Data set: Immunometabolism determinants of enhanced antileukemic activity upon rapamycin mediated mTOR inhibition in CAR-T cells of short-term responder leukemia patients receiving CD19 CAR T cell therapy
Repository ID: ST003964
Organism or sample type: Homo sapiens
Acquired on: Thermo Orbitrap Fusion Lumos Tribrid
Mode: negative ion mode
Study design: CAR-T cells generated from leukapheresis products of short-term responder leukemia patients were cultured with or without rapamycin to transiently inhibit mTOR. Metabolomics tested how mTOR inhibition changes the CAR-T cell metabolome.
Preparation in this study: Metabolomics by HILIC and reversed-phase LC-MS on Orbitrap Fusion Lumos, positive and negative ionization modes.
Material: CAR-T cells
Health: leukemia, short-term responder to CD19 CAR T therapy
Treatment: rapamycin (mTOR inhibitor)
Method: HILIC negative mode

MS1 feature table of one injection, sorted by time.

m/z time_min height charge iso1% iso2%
102.0098 5.68 3.8e5 - - -
93.0095 5.68 2.0e5 - - -
122.9790 5.68 1.2e5 - - -
278.1762 5.68 4.3e4 - - -
475.9658 5.68 4.1e4 - - -
217.0343 5.70 6.1e4 - - -
122.0890 5.73 4.7e4 - - -
94.9950 5.73 4.1e4 - - -
728.5608 5.75 9.5e4 - - -
790.5404 5.77 1.5e5 1 55 -
725.5332 5.77 1.2e5 - - -
112.9897 5.78 9.4e4 - - -
122.9810 5.78 8.7e4 - - -
727.5485 5.78 5.5e4 - - -
114.9205 5.78 4.0e4 - - -
112.9898 5.80 1.1e5 - - -
122.9801 5.80 9.5e4 - - -
288.0094 5.80 8.4e4 - - -
724.5277 5.82 2.4e5 - - -
726.5441 5.82 9.4e4 - - -
140.9863 5.83 4.7e5 - - -
200.0023 5.85 1.2e5 - - -
788.5255 5.85 5.9e4 1 63 -
122.9825 5.85 4.1e4 - - -
778.5984 5.86 7.2e4 - - -
795.5780 5.86 4.7e4 - - -
407.1691 5.86 4.5e4 - - -
288.0133 5.87 1.7e5 - - -
163.9415 5.87 4.8e4 - - -
790.5612 5.88 1.4e5 - - -
158.9468 5.88 4.3e4 - - -
72.0091 5.90 7.4e4 - - -
474.9645 5.91 1.1e5 - - -
700.5298 5.92 3.6e5 - - -
764.5250 5.92 1.9e5 1 44 -
144.0302 5.92 1.6e5 - - -
698.5141 5.92 7.2e4 - - -
791.5645 5.92 7.1e4 - - -
298.0471 5.92 5.0e4 - - -
114.9206 5.92 4.8e4 - - -
